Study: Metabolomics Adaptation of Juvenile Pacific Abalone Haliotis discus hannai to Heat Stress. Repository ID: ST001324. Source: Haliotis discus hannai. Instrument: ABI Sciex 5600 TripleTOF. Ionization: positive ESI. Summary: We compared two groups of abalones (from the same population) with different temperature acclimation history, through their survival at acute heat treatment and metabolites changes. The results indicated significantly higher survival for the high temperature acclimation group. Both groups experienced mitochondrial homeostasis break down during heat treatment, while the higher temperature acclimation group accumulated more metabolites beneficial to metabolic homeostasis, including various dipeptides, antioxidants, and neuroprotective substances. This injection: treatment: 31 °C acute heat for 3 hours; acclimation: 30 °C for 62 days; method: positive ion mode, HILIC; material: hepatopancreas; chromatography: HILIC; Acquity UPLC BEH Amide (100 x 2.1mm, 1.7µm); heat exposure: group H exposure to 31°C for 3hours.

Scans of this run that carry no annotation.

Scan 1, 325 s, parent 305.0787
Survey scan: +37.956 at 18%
[[270.079, 798] [243.141, 532] [204.040, 532] [199.150, 532] [198.149, 532] [185.083, 266] [184.089, 266] [181.060, 266] [180.050, 266] [176.143, 266] [173.039, 10000] [170.120, 266] [162.088, 532] [141.069, 532] [140.045, 266] [138.026, 266] [135.115, 266] [134.016, 532] [129.075, 266] [128.071, 532] [127.035, 1626] [125.072, 1063] [115.100, 1063] [114.092, 1532] [111.042, 266] [107.081, 266] [101.116, 532] [100.116, 798] [97.029, 266] [96.080, 266] [85.030, 266] [84.089, 532] [83.060, 266] [70.071, 266] [69.067, 266] [56.052, 532]]

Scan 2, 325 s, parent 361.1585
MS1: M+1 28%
[[327.079, 10000] [325.138, 2115] [278.968, 1058] [274.012, 1058] [272.120, 1058] [255.162, 2115] [243.057, 1058] [239.106, 3174] [232.167, 1058] [229.060, 1058] [228.048, 1058] [222.078, 1058] [211.124, 1058] [208.080, 1058] [202.069, 1058] [198.068, 1058] [197.140, 1058] [196.111, 1058] [193.020, 2115] [187.046, 2115] [183.116, 2115] [182.081, 1058] [181.052, 1058] [180.065, 1058] [172.110, 1058] [163.077, 2115] [157.041, 1058] [150.038, 1058] [140.085, 2115] [128.072, 1058] [118.065, 1058] [116.073, 1058] [112.078, 1058] [98.061, 3174] [85.033, 1058] [84.079, 1058]]

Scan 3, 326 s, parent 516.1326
[[516.132, 10000] [514.556, 363] [499.275, 363] [499.162, 363] [498.186, 363] [498.067, 363] [472.279, 363] [471.311, 727] [469.336, 727] [469.215, 363] [469.084, 3096] [457.157, 363] [452.159, 363] [451.317, 727] [451.188, 363] [427.253, 363] [413.144, 363] [408.152, 363] [369.198, 363] [357.201, 363] [356.229, 311] [355.193, 311] [352.059, 311] [347.088, 311] [344.989, 311] [343.091, 363] [337.216, 363] [331.744, 311] [316.197, 363] [254.110, 363] [239.050, 363] [231.106, 363] [202.073, 363] [184.071, 363] [175.004, 1454] [110.062, 363]]

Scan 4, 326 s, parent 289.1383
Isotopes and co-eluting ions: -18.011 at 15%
[[214.078, 2676] [187.111, 2676] [175.119, 2676] [172.066, 1338] [170.083, 1338] [169.060, 1338] [168.013, 1338] [167.080, 1338] [159.098, 1338] [157.041, 2676] [153.059, 4014] [148.060, 1338] [146.005, 1338] [142.049, 1338] [138.023, 1338] [136.038, 1338] [135.043, 1338] [134.060, 1338] [133.063, 1338] [129.108, 2676] [128.002, 4014] [127.042, 1338] [126.056, 2676] [124.079, 1338] [115.092, 1338] [114.092, 1338] [111.047, 2676] [98.061, 4014] [86.063, 5352] [83.050, 1338] [82.066, 2676] [80.048, 1338] [70.075, 1338] [68.052, 10000] [59.062, 2676] [58.069, 2676]]

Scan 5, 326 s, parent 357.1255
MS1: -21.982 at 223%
[[357.129, 2111] [339.115, 3518] [321.101, 2815] [313.134, 2111] [297.111, 1407] [295.128, 2815] [281.049, 1407] [277.117, 2111] [269.103, 3518] [267.129, 2111] [261.082, 3518] [259.103, 1407] [253.119, 2815] [251.097, 10000] [249.122, 2111] [244.196, 1407] [236.093, 6367] [233.090, 2111] [227.179, 1407] [226.147, 1407] [224.127, 1407] [223.101, 1407] [203.065, 1407] [198.086, 1407] [196.097, 1407] [187.115, 1407] [181.051, 2815] [180.063, 1407] [168.066, 3887] [152.071, 1407] [141.104, 1407] [135.049, 1407] [125.073, 1407] [124.037, 1407] [114.095, 2815] [99.071, 1407]]

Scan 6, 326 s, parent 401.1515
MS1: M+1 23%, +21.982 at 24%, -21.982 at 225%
[[401.147, 5493] [383.141, 10000] [357.171, 2111] [341.129, 2815] [339.146, 2815] [321.139, 1407] [313.141, 2815] [305.114, 2111] [298.149, 1407] [297.147, 2815] [295.121, 3518] [280.117, 1407] [279.135, 2111] [277.110, 2111] [269.122, 1407] [267.124, 1407] [257.150, 1407] [251.104, 1407] [243.075, 1407] [236.091, 2111] [234.046, 704] [233.084, 704] [226.151, 1407] [225.123, 704] [222.095, 704] [218.086, 704] [217.103, 1407] [212.093, 1407] [209.081, 704] [198.147, 704] [173.100, 704] [143.084, 1407] [130.089, 1407] [128.074, 1407] [112.073, 1407] [70.070, 1407]]

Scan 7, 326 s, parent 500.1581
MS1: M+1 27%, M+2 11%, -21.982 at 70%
[[500.157, 10000] [483.309, 298] [482.213, 298] [469.096, 1907] [455.356, 298] [439.133, 446] [370.109, 298] [368.205, 149] [358.250, 149] [356.221, 149] [355.225, 149] [332.082, 149] [325.224, 149] [301.119, 595] [299.108, 744] [281.092, 149] [267.143, 298] [259.178, 298] [258.131, 149] [228.157, 149] [227.175, 149] [213.121, 298] [199.106, 149] [192.109, 149] [185.076, 149] [175.002, 1700] [171.061, 298] [170.052, 298] [130.108, 298] [129.097, 149] [128.941, 149] [128.042, 149] [118.087, 298] [114.098, 149] [112.086, 149] [59.054, 149]]

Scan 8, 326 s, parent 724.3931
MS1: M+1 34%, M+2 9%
[[707.362, 4714] [706.289, 1337] [661.346, 1337] [649.342, 1337] [543.268, 669] [500.139, 10000] [499.243, 669] [497.248, 669] [482.305, 669] [473.253, 669] [462.085, 669] [455.230, 669] [444.162, 669] [411.221, 1337] [399.222, 669] [377.133, 669] [367.181, 669] [339.187, 669] [323.172, 2674] [319.138, 669] [294.101, 1337] [279.140, 3344] [267.131, 669] [235.122, 3344] [231.097, 669] [221.139, 1337] [207.133, 669] [191.094, 2007] [189.071, 669] [177.115, 669] [163.095, 669] [147.067, 8599] [133.092, 2007] [121.084, 669] [119.073, 1337] [103.042, 10000]]

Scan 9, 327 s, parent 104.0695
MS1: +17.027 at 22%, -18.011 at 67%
[[60.086, 207] [58.070, 803] [45.039, 138] [44.054, 10000] [43.022, 138] [42.039, 276] [41.043, 138]]

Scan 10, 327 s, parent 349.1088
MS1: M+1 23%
[[349.112, 10000] [332.149, 1963] [291.127, 4907] [290.126, 3926] [281.153, 3926] [272.141, 1963] [217.076, 981] [216.088, 1963] [212.089, 981] [203.047, 981] [199.078, 1963] [196.101, 981] [195.081, 981] [187.100, 981] [181.075, 4907] [179.091, 981] [173.035, 981] [166.088, 981] [161.086, 1963] [153.071, 1963] [152.070, 981] [149.025, 981] [146.046, 981] [142.007, 981] [137.074, 1963] [135.066, 1963] [112.078, 1963] [103.035, 1963] [100.112, 981] [98.983, 981] [98.060, 981] [92.058, 981] [84.047, 1963] [83.072, 1963] [62.987, 981] [60.047, 981]]

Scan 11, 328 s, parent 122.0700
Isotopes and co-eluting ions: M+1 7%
[[105.052, 1565] [95.057, 1826] [93.057, 1565] [82.062, 1826] [80.949, 1565] [79.059, 1565] [77.044, 1826] [76.020, 1565] [57.042, 1826] [54.038, 1826] [53.017, 1565] [52.021, 1565] [44.062, 7305] [43.059, 9956] [42.929, 1565] [42.045, 5479] [41.043, 10000] [40.028, 1826]]

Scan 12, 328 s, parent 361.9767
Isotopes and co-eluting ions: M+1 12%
[[351.250, 460] [317.093, 460] [291.125, 394] [285.102, 460] [279.976, 394] [272.071, 394] [268.891, 394] [267.147, 394] [260.138, 394] [258.168, 394] [245.099, 394] [243.119, 394] [240.178, 460] [240.009, 394] [238.105, 460] [237.137, 394] [232.045, 394] [230.205, 394] [230.084, 394] [218.001, 460] [189.158, 460] [128.953, 10000] [127.035, 394] [118.992, 394] [118.086, 920] [114.092, 394] [110.062, 394] [104.075, 920] [90.056, 394] [84.083, 394] [81.038, 460] [80.049, 394] [72.083, 394] [70.065, 394] [60.048, 394] [59.061, 394]]

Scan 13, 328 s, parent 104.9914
[[79.056, 8569] [77.044, 10000] [64.022, 8569] [53.044, 10000] [50.017, 8569] [46.989, 10000] [44.054, 10000]]

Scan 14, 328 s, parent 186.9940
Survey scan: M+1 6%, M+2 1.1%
[[151.083, 356] [143.030, 356] [142.126, 832] [140.098, 356] [128.957, 832] [128.071, 356] [127.090, 356] [126.097, 416] [124.052, 356] [123.098, 416] [121.028, 356] [110.069, 356] [107.068, 356] [104.994, 10000] [103.035, 356] [100.044, 356] [99.092, 356] [97.066, 416] [92.049, 356] [89.028, 356] [88.026, 416] [84.965, 832] [84.083, 356] [83.086, 832] [82.068, 832] [81.069, 356] [78.044, 356] [72.083, 416] [71.088, 356] [70.072, 416] [68.051, 356] [62.983, 356] [61.012, 356] [60.061, 356] [55.057, 356] [46.988, 6089]]

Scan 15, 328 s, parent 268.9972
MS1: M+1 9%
[[104.996, 10000]]

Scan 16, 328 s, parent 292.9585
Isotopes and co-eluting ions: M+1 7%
[[128.955, 10000] [104.993, 224] [84.968, 205]]

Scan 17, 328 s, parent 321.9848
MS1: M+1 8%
[[293.226, 181] [128.955, 10000] [101.056, 181] [84.967, 181]]

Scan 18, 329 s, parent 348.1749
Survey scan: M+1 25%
[[331.153, 6667] [290.119, 10000] [271.115, 3333] [236.927, 3333] [230.101, 3333] [225.986, 2856] [222.074, 2856] [221.097, 2856] [220.114, 2856] [219.083, 2856] [216.206, 2856] [216.084, 3333] [215.923, 2856] [210.123, 2856] [208.101, 2856] [202.105, 2856] [200.132, 2856] [198.084, 6667] [197.035, 2856] [195.109, 3333] [188.107, 3333] [185.045, 3333] [181.049, 3333] [180.072, 3333] [179.086, 3333] [174.987, 3333] [152.073, 3333] [134.060, 6667] [130.956, 3333] [130.089, 6667] [128.957, 6667] [124.079, 3333] [118.088, 6667] [110.066, 3333] [98.987, 3333] [82.066, 3333]]

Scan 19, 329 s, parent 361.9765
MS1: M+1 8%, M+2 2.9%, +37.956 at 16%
[[348.178, 415] [290.116, 415] [279.979, 415] [267.138, 356] [259.133, 356] [259.020, 356] [251.149, 356] [245.192, 356] [237.912, 356] [236.143, 356] [230.152, 415] [218.119, 356] [216.088, 415] [176.082, 356] [169.075, 356] [168.956, 356] [168.089, 356] [166.050, 356] [164.986, 356] [157.112, 356] [152.068, 356] [143.032, 356] [142.031, 356] [136.008, 356] [134.063, 356] [129.964, 356] [129.156, 356] [128.958, 10000] [125.022, 356] [118.092, 356] [108.087, 356] [107.052, 356] [104.012, 356] [88.079, 356] [72.081, 356] [62.982, 356]]

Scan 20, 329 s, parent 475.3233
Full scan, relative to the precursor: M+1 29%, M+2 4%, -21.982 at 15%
[[475.319, 10000] [473.446, 50] [249.164, 50] [181.009, 942] [128.955, 50]]

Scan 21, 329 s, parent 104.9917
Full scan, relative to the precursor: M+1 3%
[[77.044, 5000] [70.071, 4285] [64.018, 4285] [59.072, 4285] [46.991, 10000]]

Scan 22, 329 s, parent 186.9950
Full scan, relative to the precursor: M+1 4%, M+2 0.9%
[[144.101, 3530] [129.081, 440] [128.955, 147] [128.072, 734] [127.099, 147] [114.059, 294] [113.026, 147] [110.060, 147] [104.994, 10000] [101.049, 147] [100.072, 147] [98.099, 294] [88.023, 147] [87.057, 126] [85.077, 126] [84.965, 147] [84.083, 126] [83.062, 294] [82.069, 147] [81.033, 126] [74.065, 126] [72.085, 126] [71.064, 147] [70.068, 294] [62.986, 147] [61.003, 294] [60.055, 126] [58.068, 734] [57.058, 294] [56.050, 126] [55.044, 294] [53.043, 147] [46.989, 1063] [46.071, 126] [45.062, 126] [43.055, 126]]

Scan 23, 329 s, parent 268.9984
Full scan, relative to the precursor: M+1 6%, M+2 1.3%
[[104.994, 10000]]

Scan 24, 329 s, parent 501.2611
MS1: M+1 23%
[[501.258, 10000] [484.220, 211] [483.222, 211] [442.177, 421] [425.167, 421] [424.173, 632] [414.233, 211] [412.116, 211] [396.214, 211] [378.157, 211] [340.146, 211] [321.154, 211] [316.922, 421] [303.156, 1700] [299.086, 211] [285.966, 211] [277.138, 211] [259.169, 211] [250.948, 843] [234.922, 632] [219.135, 843] [201.128, 843] [186.988, 211] [183.110, 211] [173.137, 421] [159.115, 421] [157.048, 421] [145.102, 211] [144.100, 421] [133.107, 211] [130.933, 181] [130.086, 421] [128.957, 1053] [85.031, 843] [81.073, 211] [60.084, 421]]

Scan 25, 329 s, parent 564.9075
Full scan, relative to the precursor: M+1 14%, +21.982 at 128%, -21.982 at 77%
[[552.808, 292] [504.879, 292] [504.238, 250] [501.258, 2705] [499.833, 250] [486.834, 292] [482.873, 250] [482.132, 250] [476.097, 250] [469.726, 250] [458.970, 250] [456.312, 250] [450.135, 292] [443.020, 250] [442.180, 292] [441.335, 250] [440.954, 250] [440.816, 250] [439.248, 250] [438.903, 3149] [422.883, 2190] [400.880, 292] [398.915, 292] [396.844, 292] [378.958, 292] [356.911, 10000] [340.887, 1460] [334.080, 292] [318.927, 584] [316.920, 3240] [303.161, 876] [274.911, 3665] [250.948, 292] [236.921, 292] [234.917, 584] [128.958, 3018]]

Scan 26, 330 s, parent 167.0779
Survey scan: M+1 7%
[[151.101, 1089] [120.061, 467] [110.065, 467] [107.062, 467] [79.064, 467] [63.941, 467] [62.986, 10000]]

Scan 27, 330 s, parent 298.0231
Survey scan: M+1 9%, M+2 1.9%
[[282.061, 356] [266.011, 237] [249.990, 237] [221.091, 102] [211.034, 102] [210.102, 102] [208.042, 119] [197.057, 102] [193.102, 119] [177.094, 102] [173.031, 102] [167.087, 119] [166.075, 102] [156.092, 102] [154.071, 102] [147.055, 102] [142.047, 102] [137.141, 102] [135.061, 102] [134.018, 10000] [132.841, 102] [129.956, 474] [128.953, 1454] [128.106, 102] [112.955, 102] [105.079, 102] [103.073, 102] [86.099, 102] [83.010, 102] [74.047, 102] [73.049, 102] [66.044, 102] [62.982, 102] [57.036, 102] [46.990, 102] [44.052, 102]]

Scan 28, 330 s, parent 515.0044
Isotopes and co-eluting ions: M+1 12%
[[350.991, 134] [268.997, 10000] [186.998, 9360] [128.955, 1117] [104.994, 2778]]

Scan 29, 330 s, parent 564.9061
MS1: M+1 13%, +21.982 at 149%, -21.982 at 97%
[[552.795, 127] [521.191, 127] [504.886, 255] [482.895, 109] [464.668, 109] [464.169, 109] [446.837, 109] [443.848, 109] [440.943, 127] [439.212, 109] [438.915, 2260] [434.033, 109] [423.924, 109] [423.375, 109] [422.872, 949] [420.909, 127] [400.914, 255] [398.932, 255] [356.914, 10000] [340.874, 804] [332.943, 255] [318.917, 510] [317.919, 255] [317.375, 127] [316.917, 7544] [315.950, 127] [292.969, 255] [274.911, 3584] [250.944, 382] [234.917, 1028] [215.064, 127] [189.977, 109] [146.019, 109] [129.956, 109] [128.957, 2141] [104.996, 127]]

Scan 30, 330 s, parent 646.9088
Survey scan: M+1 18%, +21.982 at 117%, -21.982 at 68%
[[586.883, 490] [564.927, 163] [520.912, 1691] [520.774, 163] [504.873, 6440] [503.324, 163] [502.908, 163] [482.907, 327] [481.926, 163] [480.917, 327] [478.839, 327] [456.958, 490] [448.913, 163] [446.843, 163] [443.002, 163] [441.436, 163] [440.479, 163] [438.912, 10000] [438.776, 163] [422.886, 4766] [413.852, 163] [400.922, 327] [399.898, 163] [398.921, 653] [396.824, 163] [374.958, 816] [373.797, 163] [356.914, 5469] [340.879, 816] [318.924, 653] [316.917, 1488] [292.952, 5352] [292.056, 163] [274.913, 490] [268.995, 327] [128.955, 3584]]

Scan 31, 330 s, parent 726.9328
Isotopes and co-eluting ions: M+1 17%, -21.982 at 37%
[[644.912, 3254] [630.300, 360] [615.768, 360] [605.805, 360] [604.957, 360] [604.843, 360] [603.048, 360] [587.101, 360] [577.096, 360] [572.904, 360] [565.080, 309] [563.948, 309] [563.158, 309] [562.924, 7144] [561.971, 309] [560.849, 360] [541.046, 360] [520.899, 1082] [504.879, 1442] [492.852, 360] [490.923, 360] [480.927, 10000] [462.871, 360] [458.961, 360] [456.865, 360] [446.840, 360] [438.915, 1948] [422.886, 721] [398.921, 9058] [356.916, 1082] [318.922, 360] [316.920, 4875] [274.899, 360] [234.917, 721] [134.023, 360] [128.958, 2035]]

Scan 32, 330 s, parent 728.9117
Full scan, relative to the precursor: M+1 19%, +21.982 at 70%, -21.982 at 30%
[[727.343, 330] [684.897, 659] [668.902, 989] [667.181, 330] [644.941, 659] [606.282, 330] [605.777, 2128] [604.940, 330] [602.903, 2002] [587.091, 659] [586.890, 9082] [585.056, 330] [584.808, 330] [564.917, 659] [562.914, 1318] [545.881, 659] [544.812, 330] [520.919, 3635] [514.881, 659] [505.501, 330] [504.886, 10000] [503.346, 330] [482.941, 659] [480.920, 2927] [438.909, 5732] [422.889, 1318] [400.939, 330] [398.927, 2566] [356.919, 989] [316.920, 659] [274.902, 330] [268.248, 283] [265.198, 283] [253.792, 283] [134.024, 330] [128.952, 2057]]

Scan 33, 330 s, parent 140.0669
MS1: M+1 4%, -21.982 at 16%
[[98.975, 4285] [97.080, 4285] [96.087, 10000] [94.069, 4285] [81.061, 10000] [80.050, 5000] [79.060, 4285] [74.099, 4285] [71.053, 4285] [70.070, 4285] [66.035, 4285] [57.053, 4285] [53.005, 4285]]

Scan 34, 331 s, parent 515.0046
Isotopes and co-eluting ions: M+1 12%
[[340.880, 521] [269.000, 10000] [186.994, 9141] [128.955, 170] [104.994, 3108]]

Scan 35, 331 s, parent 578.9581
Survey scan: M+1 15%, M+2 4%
[[539.248, 321] [517.120, 321] [496.958, 321] [486.838, 275] [481.088, 275] [480.925, 275] [478.933, 275] [475.001, 275] [461.229, 275] [457.097, 275] [456.968, 321] [455.662, 275] [452.889, 275] [447.335, 321] [446.841, 642] [416.970, 321] [414.949, 642] [393.852, 321] [392.972, 321] [386.953, 321] [374.959, 642] [352.964, 321] [342.949, 321] [334.993, 321] [333.985, 321] [332.951, 2561] [316.908, 321] [292.957, 9004] [292.039, 321] [274.900, 321] [250.958, 4097] [179.995, 275] [161.814, 275] [157.043, 275] [129.129, 275] [128.954, 10000]]

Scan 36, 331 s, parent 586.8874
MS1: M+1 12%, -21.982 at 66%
[[579.283, 105] [505.139, 105] [504.874, 1317] [466.917, 105] [462.830, 105] [446.844, 105] [432.884, 105] [422.884, 10000] [413.859, 209] [398.914, 105] [380.879, 105] [358.863, 105] [341.197, 105] [340.880, 3000] [332.864, 209] [318.905, 105] [316.925, 105] [292.965, 105] [250.951, 105] [234.916, 105] [128.954, 1517]]

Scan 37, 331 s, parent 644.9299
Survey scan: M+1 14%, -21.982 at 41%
[[621.299, 175] [563.206, 175] [562.919, 526] [544.773, 175] [500.991, 150] [499.002, 175] [498.039, 150] [492.844, 150] [490.918, 175] [484.735, 150] [482.995, 150] [480.918, 3875] [479.431, 175] [468.938, 175] [466.826, 175] [456.962, 350] [448.908, 175] [447.317, 175] [438.869, 175] [422.879, 175] [413.853, 175] [398.919, 7808] [397.688, 175] [390.905, 175] [386.953, 350] [384.954, 175] [374.964, 701] [350.895, 175] [316.918, 10000] [292.957, 5820] [235.274, 150] [234.909, 350] [216.160, 150] [187.000, 175] [128.957, 1418] [104.993, 350]]

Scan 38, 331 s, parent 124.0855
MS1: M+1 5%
[[42.038, 10000]]

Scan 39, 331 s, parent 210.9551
[[193.132, 620] [165.140, 478] [151.135, 114] [150.116, 114] [137.104, 190] [136.100, 190] [135.092, 114] [128.955, 6479] [124.103, 825] [123.093, 1903] [111.092, 364] [110.086, 10000] [109.079, 3330] [97.076, 288] [95.065, 704] [84.964, 1401] [68.053, 291] [42.036, 114]]

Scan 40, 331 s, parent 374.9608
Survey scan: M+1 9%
[[211.145, 478] [128.955, 10000] [110.087, 127]]
